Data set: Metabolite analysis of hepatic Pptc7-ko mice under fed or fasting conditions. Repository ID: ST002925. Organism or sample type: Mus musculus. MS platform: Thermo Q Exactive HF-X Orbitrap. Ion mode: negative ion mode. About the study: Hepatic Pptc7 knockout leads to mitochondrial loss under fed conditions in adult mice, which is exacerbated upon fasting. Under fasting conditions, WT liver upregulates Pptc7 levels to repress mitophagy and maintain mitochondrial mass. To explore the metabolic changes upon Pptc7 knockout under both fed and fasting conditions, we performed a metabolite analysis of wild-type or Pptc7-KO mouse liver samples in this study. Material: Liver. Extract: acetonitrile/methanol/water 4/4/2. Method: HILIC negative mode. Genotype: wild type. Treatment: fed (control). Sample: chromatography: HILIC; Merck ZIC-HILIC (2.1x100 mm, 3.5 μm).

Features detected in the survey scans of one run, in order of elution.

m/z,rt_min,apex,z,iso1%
91.0291,12.99,1.2e6,-,-
155.0363,12.99,5.2e5,-,-
101.0233,13.02,1.9e6,-,-
76.9689,13.03,8.2e5,-,-
114.9352,13.03,5.0e5,-,-
154.0267,13.06,8.0e5,-,-
76.9689,13.09,7.3e5,-,-
78.9580,13.10,1.2e6,-,-
101.0234,13.13,1.9e6,-,-
114.9352,13.14,5.2e5,-,-
133.0133,13.16,2.0e6,-,-
155.1280,13.18,7.7e5,-,-
173.1071,13.18,7.2e5,-,-
172.9974,13.18,5.2e5,-,-
84.9501,13.20,1.3e6,-,-
140.9076,13.20,9.6e5,-,-
168.0422,13.20,5.9e5,-,-
154.9657,13.21,5.5e5,-,-
172.9161,13.21,5.1e5,-,-
133.0133,13.22,2.1e6,-,-
252.9239,13.23,9.3e5,-,-
120.0373,13.24,9.9e5,-,-
140.9853,13.25,1.0e6,-,-
154.8760,13.27,1.6e6,-,-
172.8100,13.27,1.4e6,-,-
88.0393,13.29,1.6e6,-,-
76.9689,13.35,8.4e5,-,-
84.9501,13.36,1.3e6,-,-
306.0764,13.37,5.1e5,-,-
101.0233,13.38,1.7e6,-,-
194.0581,13.38,8.8e5,-,-
101.0233,13.43,1.6e6,-,-
84.9501,13.45,1.4e6,-,-
88.0393,13.46,1.6e6,1,7
154.9658,13.46,5.7e5,-,-
114.9352,13.46,5.0e5,-,-
88.0393,13.54,1.5e6,-,-
101.0234,13.55,1.7e6,-,-
136.9349,13.58,5.0e5,-,-
116.9275,13.61,7.5e5,-,-
154.9673,13.63,5.3e5,-,-
155.0352,13.65,6.5e5,-,-
208.0737,13.65,5.0e5,-,-
101.0233,13.66,1.5e6,1,7
232.6944,13.67,6.0e5,-,-
172.9167,13.69,5.2e5,-,-
128.0343,13.74,1.1e6,-,-
76.9689,13.75,9.9e5,-,-
95.9791,13.77,1.1e6,-,-
133.0132,13.80,1.9e6,-,-
140.9852,13.84,9.9e5,-,-
154.9648,13.84,5.8e5,-,-
172.9143,13.84,5.1e5,-,-
84.9501,13.85,1.6e6,-,-
192.0424,13.88,1.9e6,1,8
96.9685,13.91,2.1e6,-,-
154.9651,13.91,6.2e5,-,-
101.0233,13.94,1.5e6,-,-
74.0236,13.94,6.5e5,-,-
68.0131,13.94,5.9e5,-,-
88.0393,13.98,1.4e6,-,-
172.9981,14.00,5.7e5,-,-
133.0132,14.01,1.9e6,-,-
116.0244,14.01,1.1e6,-,-
336.8984,14.02,2.2e6,-,-
373.8971,14.02,1.4e6,-,-
91.0291,14.02,1.2e6,-,-
136.9348,14.02,5.1e5,-,-
116.9275,14.04,7.2e5,-,-
172.9151,14.04,5.8e5,-,-
84.9501,14.06,1.5e6,-,-
114.9352,14.06,5.3e5,-,-
136.9902,14.10,2.1e6,-,-
76.9689,14.11,8.7e5,-,-
155.1240,14.12,1.1e6,-,-
173.1023,14.12,9.7e5,-,-
141.1229,14.12,6.1e5,-,-
154.8759,14.15,1.5e6,-,-
172.8099,14.15,1.2e6,-,-
84.9501,14.16,1.6e6,-,-
173.0005,14.16,5.6e5,-,-
101.0233,14.18,1.5e6,-,-
124.0006,14.18,7.7e5,-,-
155.1278,14.19,5.9e5,-,-
173.1068,14.19,5.3e5,-,-
96.9685,14.22,2.1e6,-,-
140.9852,14.24,1.1e6,-,-
154.9663,14.25,6.9e5,-,-
133.0132,14.26,2.0e6,-,-
84.9501,14.26,1.7e6,-,-
78.9580,14.27,2.0e6,-,-
337.8976,14.27,5.4e5,-,-
173.0000,14.27,5.0e5,-,-
236.9526,14.28,2.1e6,-,-
194.9052,14.28,8.7e5,-,-
191.0190,14.28,7.4e5,-,-
415.9903,14.28,5.5e5,-,-
122.9842,14.28,5.3e5,-,-
88.0393,14.29,1.3e6,-,-
76.9688,14.30,8.2e5,-,-
84.9501,14.31,1.4e6,-,-
172.9977,14.34,5.5e5,-,-
96.9685,14.37,1.7e6,-,-
172.8097,14.37,9.7e5,-,-
155.1241,14.38,6.1e5,-,-
173.1025,14.38,4.9e5,-,-
96.9685,14.44,1.6e6,-,-
155.0358,14.44,6.3e5,-,-
154.8759,14.45,1.5e6,-,-
172.8098,14.45,1.3e6,-,-
140.9075,14.45,8.0e5,-,-
232.6941,14.45,6.5e5,-,-
84.9501,14.48,1.4e6,-,-
133.0132,14.50,1.7e6,-,-
101.0233,14.50,1.6e6,-,-
116.9275,14.51,6.4e5,-,-
88.0393,14.52,1.2e6,-,-
173.0003,14.53,5.2e5,-,-
134.0462,14.60,8.4e5,-,-
172.9979,14.60,6.3e5,-,-
154.8757,14.61,1.2e6,-,-
172.8097,14.61,9.8e5,-,-
136.9349,14.62,5.6e5,-,-
156.9432,14.63,1.1e6,-,-
140.9852,14.68,1.1e6,-,-
76.9689,14.69,1.0e6,-,-
335.9022,14.69,6.1e5,-,-
155.0345,14.72,6.0e5,-,-
154.8758,14.73,1.2e6,-,-
172.8097,14.73,1.1e6,-,-
140.9074,14.73,5.7e5,-,-
155.1280,14.73,5.1e5,-,-
84.9501,14.75,1.4e6,-,-
96.9685,14.77,1.4e6,-,-
155.0361,14.80,7.1e5,-,-
172.9986,14.80,6.5e5,-,-
84.9501,14.83,1.5e6,-,-
124.0006,14.84,6.6e5,-,-
88.0393,14.85,1.3e6,-,-
396.8644,14.87,6.8e5,-,-
136.9349,14.87,5.0e5,-,-
232.6941,14.88,7.3e5,-,-
155.1279,14.88,6.6e5,-,-
173.1069,14.88,5.3e5,-,-
101.0233,14.89,1.3e6,-,-
76.9689,14.89,1.1e6,-,-
140.9852,14.92,1.2e6,-,-
154.9657,14.92,7.1e5,-,-
172.9165,14.92,5.9e5,-,-
76.9689,14.95,1.0e6,-,-
172.8095,14.97,9.4e5,-,-
140.9072,14.97,5.7e5,-,-
95.9791,15.01,1.2e6,-,-
96.9590,15.02,5.3e5,-,-
96.9685,15.04,1.4e6,-,-
133.0132,15.04,1.4e6,-,-
155.0373,15.05,6.7e5,-,-
173.0001,15.06,5.8e5,-,-
211.9306,15.06,5.0e5,-,-
88.0393,15.08,1.3e6,-,-
140.9851,15.09,1.0e6,-,-
84.9501,15.12,1.4e6,-,-
155.1247,15.12,9.2e5,-,-
173.1032,15.12,7.8e5,-,-
155.0355,15.13,7.4e5,-,-
172.9980,15.13,6.3e5,-,-
136.9348,15.13,5.2e5,-,-
154.8757,15.21,1.2e6,-,-
172.8097,15.21,9.9e5,-,-
140.9072,15.21,5.7e5,-,-
155.1245,15.24,1.0e6,-,-
173.1029,15.24,8.4e5,-,-
154.9653,15.24,7.7e5,-,-
120.0373,15.28,1.0e6,-,-
140.9852,15.30,1.2e6,-,-
155.1277,15.30,8.0e5,-,-
173.1067,15.30,6.8e5,-,-
172.9148,15.30,6.4e5,-,-
74.0236,15.30,5.4e5,-,-
232.6934,15.31,5.5e5,-,-
99.0063,15.33,5.2e5,-,-
172.9174,15.35,5.8e5,-,-
155.1244,15.36,7.8e5,-,-
631.7435,15.36,5.1e5,-,-
136.9902,15.38,2.4e6,-,-
140.9852,15.38,1.4e6,-,-
140.9852,15.44,1.1e6,-,-
136.9902,15.51,2.2e6,-,-
314.8953,15.51,5.3e5,-,-
136.9349,15.54,5.6e5,-,-
84.9501,15.60,1.6e6,-,-
154.8754,15.62,1.5e6,-,-
172.8093,15.62,1.3e6,-,-
155.1243,15.62,9.2e5,-,-
155.1280,15.62,8.2e5,-,-
173.1026,15.62,7.8e5,-,-
140.9071,15.62,6.7e5,-,-
232.6932,15.62,6.7e5,-,-
173.1070,15.62,6.4e5,-,-
234.9754,15.65,2.1e6,-,-
